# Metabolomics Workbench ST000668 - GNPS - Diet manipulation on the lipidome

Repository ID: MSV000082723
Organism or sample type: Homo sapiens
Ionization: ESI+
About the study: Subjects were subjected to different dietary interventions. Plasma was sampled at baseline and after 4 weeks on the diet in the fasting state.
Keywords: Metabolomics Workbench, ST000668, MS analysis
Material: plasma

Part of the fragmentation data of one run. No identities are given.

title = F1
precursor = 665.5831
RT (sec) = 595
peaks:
{149.0226, 100%},
{165.0899, 14%},
{167.0336, 20%},
{191.0699, 14%},
{297.2441, 12%},
{369.3503, 52%},
{370.3548, 14%},
{391.2811, 52%},
{429.3720, 48%},
{665.5848, 24%}
$$$$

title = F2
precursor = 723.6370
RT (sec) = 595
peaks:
{59.0625, 31%},
{319.2233, 4%},
{367.3346, 9%},
{369.3493, 26%},
{385.3447, 3%},
{665.5789, 2%},
{682.6066, 24%},
{687.5626, 100%},
{710.6378, 66%},
{723.6345, 96%}
$$$$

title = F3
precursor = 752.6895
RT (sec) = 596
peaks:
{88.1130, 45%},
{319.2238, 5%},
{367.3369, 6%},
{369.3505, 19%},
{665.5851, 3%},
{682.6119, 19%},
{687.5640, 84%},
{710.6403, 47%},
{723.6343, 100%},
{752.6860, 93%}
$$$$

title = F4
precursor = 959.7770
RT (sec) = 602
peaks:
{59.0628, 3%},
{595.4620, 1%},
{621.4785, 1%},
{667.5410, 1%},
{875.7058, 75%},
{877.7106, 3%},
{915.6966, 1%},
{949.7214, 43%},
{949.7898, 25%},
{959.7802, 100%}
$$$$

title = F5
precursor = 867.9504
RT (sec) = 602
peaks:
{161.1344, 4%},
{197.0797, 23%},
{419.2373, 4%},
{492.4058, 14%},
{551.4953, 6%},
{552.4960, 9%},
{576.5158, 3%},
{863.5751, 5%},
{863.6903, 100%},
{863.7598, 17%}
$$$$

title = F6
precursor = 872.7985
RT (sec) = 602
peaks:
{573.4811, 36%},
{574.4876, 86%},
{575.4912, 100%},
{576.5024, 25%},
{577.5058, 27%},
{599.4935, 33%},
{600.5033, 46%},
{601.5065, 59%},
{855.7281, 84%},
{863.6876, 18%}
$$$$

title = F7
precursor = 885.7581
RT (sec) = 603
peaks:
{59.0624, 15%},
{197.0803, 20%},
{574.4875, 17%},
{575.4904, 20%},
{601.5068, 11%},
{855.7244, 14%},
{863.6845, 17%},
{872.7548, 66%},
{880.7117, 84%},
{885.7565, 100%}
$$$$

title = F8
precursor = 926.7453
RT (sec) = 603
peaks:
{599.4984, 26%},
{601.5142, 11%},
{621.4814, 8%},
{623.4985, 17%},
{625.5134, 4%},
{645.4768, 4%},
{647.4952, 2%},
{885.7152, 2%},
{903.7376, 13%},
{920.7628, 100%}
$$$$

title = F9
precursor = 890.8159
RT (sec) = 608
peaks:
{88.1135, 14%},
{521.4542, 15%},
{523.4694, 7%},
{547.4701, 12%},
{549.4851, 11%},
{575.5005, 20%},
{577.5161, 12%},
{603.5317, 25%},
{820.7329, 17%},
{890.8077, 100%}
$$$$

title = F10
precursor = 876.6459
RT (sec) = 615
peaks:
{575.4957, 23%},
{576.4998, 51%},
{577.5056, 86%},
{578.5097, 100%},
{579.5121, 62%},
{600.5050, 18%},
{601.5072, 47%},
{602.5065, 67%},
{603.5162, 51%},
{859.7469, 56%}
$$$$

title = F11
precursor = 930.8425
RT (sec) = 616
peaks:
{102.1286, 11%},
{601.5145, 21%},
{603.5316, 4%},
{623.4984, 10%},
{625.5150, 9%},
{905.7520, 9%},
{922.7806, 78%},
{927.7386, 100%},
{927.8118, 67%},
{930.8378, 28%}
$$$$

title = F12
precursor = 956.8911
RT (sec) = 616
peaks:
{102.1293, 72%},
{601.5187, 6%},
{625.5181, 3%},
{905.7514, 4%},
{922.7776, 28%},
{927.7334, 44%},
{927.8140, 22%},
{930.7469, 5%},
{930.8379, 16%},
{939.8061, 100%}
$$$$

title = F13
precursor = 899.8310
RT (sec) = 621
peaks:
{576.5027, 9%},
{599.4985, 54%},
{600.5013, 90%},
{601.5135, 67%},
{602.5161, 100%},
{603.5314, 17%},
{604.5328, 33%},
{626.5183, 12%},
{864.7453, 9%},
{882.7543, 80%}
$$$$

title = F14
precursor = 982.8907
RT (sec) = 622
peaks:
{102.1279, 40%},
{578.5156, 7%},
{599.4980, 37%},
{600.5015, 74%},
{601.5136, 51%},
{602.5172, 100%},
{603.5291, 11%},
{604.5325, 22%},
{882.7546, 28%},
{899.7799, 33%}
$$$$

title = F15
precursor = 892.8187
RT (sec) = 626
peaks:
{575.5007, 15%},
{577.5184, 14%},
{587.5003, 17%},
{589.5124, 30%},
{599.5024, 9%},
{601.5170, 31%},
{868.8403, 16%},
{886.7781, 100%},
{889.7894, 83%},
{892.8252, 26%}
$$$$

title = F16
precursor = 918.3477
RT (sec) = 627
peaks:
{611.9238, 4%},
{612.8826, 35%},
{613.8878, 95%},
{614.8960, 38%},
{615.5098, 6%},
{615.6996, 2%},
{615.8926, 6%},
{886.7814, 1%},
{915.4044, 4%},
{918.3444, 100%}
$$$$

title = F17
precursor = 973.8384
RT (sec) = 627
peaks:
{116.1434, 1%},
{611.9278, 1%},
{612.8824, 13%},
{613.8889, 100%},
{614.8936, 14%},
{918.3425, 8%}
$$$$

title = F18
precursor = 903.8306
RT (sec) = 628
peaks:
{369.3513, 2%},
{601.5160, 4%},
{602.5204, 17%},
{603.5247, 34%},
{604.5301, 33%},
{605.5398, 17%},
{606.5427, 12%},
{879.7372, 100%},
{886.7819, 8%},
{900.9153, 1%}
$$$$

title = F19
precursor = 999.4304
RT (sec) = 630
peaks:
{102.1284, 3%},
{116.1442, 1%},
{928.8257, 1%},
{932.8628, 1%},
{944.8582, 55%},
{945.3732, 2%},
{958.7258, 1%},
{958.8730, 100%},
{959.3749, 13%},
{999.4218, 15%}
$$$$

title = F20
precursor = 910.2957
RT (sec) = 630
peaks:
{265.2522, 3%},
{339.2888, 3%},
{575.4998, 3%},
{577.5175, 5%},
{599.5000, 14%},
{601.5156, 100%},
{603.5311, 70%},
{627.5302, 7%},
{883.7694, 6%},
{910.2995, 6%}
$$$$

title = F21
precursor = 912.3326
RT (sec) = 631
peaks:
{601.5162, 100%},
{603.5319, 66%},
{607.8500, 41%},
{608.8578, 47%},
{609.8642, 42%},
{610.8702, 29%},
{611.8758, 21%},
{612.8822, 12%},
{894.8591, 30%},
{910.2961, 24%}
$$$$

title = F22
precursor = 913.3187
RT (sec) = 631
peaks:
{607.8500, 7%},
{608.8574, 26%},
{609.8633, 29%},
{610.8698, 24%},
{611.8754, 15%},
{612.8815, 9%},
{613.8851, 3%},
{894.8564, 8%},
{895.8636, 5%},
{913.3172, 100%}
$$$$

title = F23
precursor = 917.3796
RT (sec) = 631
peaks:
{608.8576, 2%},
{609.8630, 2%},
{610.8685, 3%},
{611.8763, 11%},
{612.8816, 100%},
{613.8886, 71%},
{614.8924, 6%},
{913.3160, 7%},
{914.3990, 2%}
$$$$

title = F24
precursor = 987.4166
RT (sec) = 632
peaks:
{88.1132, 16%},
{613.8869, 20%},
{614.8925, 51%},
{615.8953, 62%},
{616.8994, 3%},
{905.7502, 3%},
{917.3433, 3%},
{920.2759, 7%},
{920.3544, 100%},
{987.4196, 89%}
$$$$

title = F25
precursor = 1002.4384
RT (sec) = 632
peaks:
{102.1284, 15%},
{613.8894, 6%},
{614.8915, 14%},
{615.8939, 16%},
{905.7507, 5%},
{920.3549, 42%},
{987.4171, 100%},
{987.7665, 2%},
{987.8469, 3%},
{1002.4398, 60%}
$$$$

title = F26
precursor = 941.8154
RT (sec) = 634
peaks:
{59.0629, 6%},
{563.5011, 40%},
{565.5168, 9%},
{575.5003, 11%},
{577.5153, 14%},
{589.5166, 24%},
{591.5334, 3%},
{603.5319, 14%},
{862.7808, 100%},
{941.8222, 60%}
$$$$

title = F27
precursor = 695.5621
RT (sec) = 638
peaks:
{161.1316, 5%},
{163.1499, 3%},
{305.2459, 5%},
{305.2678, 3%},
{327.2307, 5%},
{369.3504, 30%},
{411.3197, 4%},
{580.5317, 5%},
{673.5900, 54%},
{695.5684, 100%}
$$$$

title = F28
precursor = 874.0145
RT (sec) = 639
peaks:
{549.4860, 3%},
{551.5001, 48%},
{575.4992, 3%},
{577.5162, 100%},
{579.5333, 2%},
{599.4990, 2%},
{601.5159, 3%},
{786.5934, 2%},
{850.7833, 36%},
{855.7355, 67%}
$$$$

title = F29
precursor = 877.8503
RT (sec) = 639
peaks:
{575.5005, 11%},
{576.5040, 20%},
{577.5136, 87%},
{578.5173, 99%},
{579.5300, 11%},
{580.5329, 16%},
{603.5299, 68%},
{604.5336, 100%},
{860.7734, 15%},
{874.9884, 6%}
$$$$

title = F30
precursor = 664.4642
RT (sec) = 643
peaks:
{135.1152, 16%},
{147.1135, 6%},
{149.1353, 3%},
{161.1292, 9%},
{161.1427, 5%},
{179.1855, 2%},
{233.2277, 2%},
{369.3469, 100%},
{370.3548, 8%},
{664.4594, 14%}
$$$$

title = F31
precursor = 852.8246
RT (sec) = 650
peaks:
{369.3516, 9%},
{551.5023, 50%},
{565.5170, 3%},
{579.5332, 100%},
{692.6320, 3%}
$$$$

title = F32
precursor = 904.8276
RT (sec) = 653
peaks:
{577.5144, 12%},
{603.5278, 86%},
{605.5431, 88%},
{607.1528, 4%},
{607.5569, 18%},
{631.5610, 17%},
{883.7633, 5%},
{887.7976, 9%},
{901.9237, 4%},
{904.8212, 100%}
$$$$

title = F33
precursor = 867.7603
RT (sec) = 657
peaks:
{253.2523, 3%},
{369.3514, 2%},
{578.6805, 3%},
{579.5297, 88%},
{580.5334, 100%},
{581.5399, 2%},
{581.7536, 2%},
{582.1089, 7%},
{582.2958, 2%},
{865.0342, 4%}
$$$$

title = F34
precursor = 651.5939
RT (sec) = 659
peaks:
{135.1149, 3%},
{243.2126, 5%},
{257.2282, 3%},
{287.2739, 4%},
{349.3131, 3%},
{363.3244, 30%},
{369.3506, 56%},
{375.3241, 7%},
{389.3373, 3%},
{651.6019, 100%}
$$$$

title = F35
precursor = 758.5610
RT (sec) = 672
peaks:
{125.0007, 1%},
{130.1595, 7%},
{149.0219, 3%},
{184.0724, 44%},
{279.1630, 1%},
{301.1421, 2%},
{391.2872, 2%},
{413.2664, 29%},
{436.3423, 3%},
{758.5649, 100%}
$$$$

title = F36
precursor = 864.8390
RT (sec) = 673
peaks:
{184.0730, 36%},
{563.5377, 13%},
{565.5532, 36%},
{591.5675, 70%},
{758.5640, 75%},
{760.5809, 48%},
{786.5956, 100%},
{815.6929, 55%},
{847.8091, 12%},
{864.8293, 45%}
$$$$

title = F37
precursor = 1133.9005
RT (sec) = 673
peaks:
{453.3315, 4%},
{454.3393, 5%},
{579.5312, 9%},
{607.5631, 17%},
{631.4647, 6%},
{701.5450, 4%},
{703.5589, 4%},
{894.8441, 24%},
{965.7868, 12%},
{1133.9033, 100%}
$$$$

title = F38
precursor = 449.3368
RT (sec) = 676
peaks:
{59.0626, 100%},
{59.0913, 1%},
{102.1289, 2%},
{449.3393, 55%}
$$$$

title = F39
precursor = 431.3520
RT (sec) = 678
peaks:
{151.0726, 14%},
{165.0900, 31%},
{166.0947, 23%},
{167.0695, 39%},
{167.0951, 14%},
{207.0996, 9%},
{383.3281, 100%},
{397.3811, 42%},
{403.3522, 8%},
{427.3501, 26%}
$$$$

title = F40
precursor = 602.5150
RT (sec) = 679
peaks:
{88.1130, 9%},
{143.0151, 12%},
{329.2160, 12%},
{397.3786, 5%},
{431.3606, 38%},
{478.3836, 100%},
{515.4052, 31%},
{532.3885, 5%},
{532.4302, 7%},
{602.5189, 6%}
$$$$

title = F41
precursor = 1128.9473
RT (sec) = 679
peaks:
{151.0749, 5%},
{369.3493, 9%},
{415.3542, 100%},
{416.3610, 5%},
{431.3483, 57%},
{432.3579, 9%},
{478.3843, 30%},
{515.4064, 10%},
{1111.9183, 11%},
{1128.9440, 61%}
$$$$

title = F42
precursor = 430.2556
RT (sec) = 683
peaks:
{149.0233, 88%},
{163.1104, 20%},
{165.0905, 100%},
{166.0939, 49%},
{167.0332, 12%},
{177.0898, 11%},
{191.1051, 11%},
{205.1217, 13%},
{279.1578, 11%},
{391.2827, 36%}
$$$$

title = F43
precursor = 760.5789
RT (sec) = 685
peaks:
{165.0895, 3%},
{184.0721, 33%},
{307.2998, 3%},
{385.3449, 4%},
{403.3573, 3%},
{417.3692, 7%},
{427.3535, 4%},
{429.3697, 75%},
{445.3639, 43%},
{760.5765, 100%}
$$$$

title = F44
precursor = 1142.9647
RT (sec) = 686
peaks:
{429.3717, 100%},
{445.3662, 40%},
{601.5167, 16%},
{687.6248, 19%},
{689.6414, 16%},
{760.5778, 12%},
{969.8810, 2%},
{986.9073, 73%},
{1125.9307, 11%},
{1142.9626, 21%}
$$$$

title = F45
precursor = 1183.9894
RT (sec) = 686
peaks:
{429.3723, 99%},
{430.3778, 2%},
{445.3665, 46%},
{503.4177, 2%},
{687.6238, 2%},
{986.9055, 14%},
{1107.9237, 2%},
{1125.9390, 5%},
{1142.9628, 10%},
{1183.9921, 100%}
$$$$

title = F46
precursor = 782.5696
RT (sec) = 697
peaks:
{184.0724, 16%},
{279.1579, 2%},
{391.2812, 10%},
{417.3672, 3%},
{436.3354, 2%},
{445.3639, 15%},
{589.4533, 6%},
{701.5407, 2%},
{719.5542, 100%},
{782.5610, 68%}
$$$$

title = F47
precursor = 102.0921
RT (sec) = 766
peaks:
{57.0726, 3%},
{58.0672, 9%},
{60.0467, 100%},
{60.0831, 100%},
{74.0981, 3%},
{102.0915, 42%}
$$$$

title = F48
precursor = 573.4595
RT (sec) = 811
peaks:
{59.0626, 54%},
{573.4615, 100%}
$$$$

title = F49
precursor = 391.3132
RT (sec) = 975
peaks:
{57.0722, 1%},
{71.0871, 2%},
{113.1327, 2%},
{121.0281, 1%},
{149.0235, 100%},
{167.0336, 12%},
{191.0698, 1%},
{209.0802, 1%},
{279.1585, 6%}
$$$$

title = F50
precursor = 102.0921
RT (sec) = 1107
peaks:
{58.0672, 1%},
{60.0463, 100%},
{60.0829, 26%},
{102.0915, 19%}
$$$$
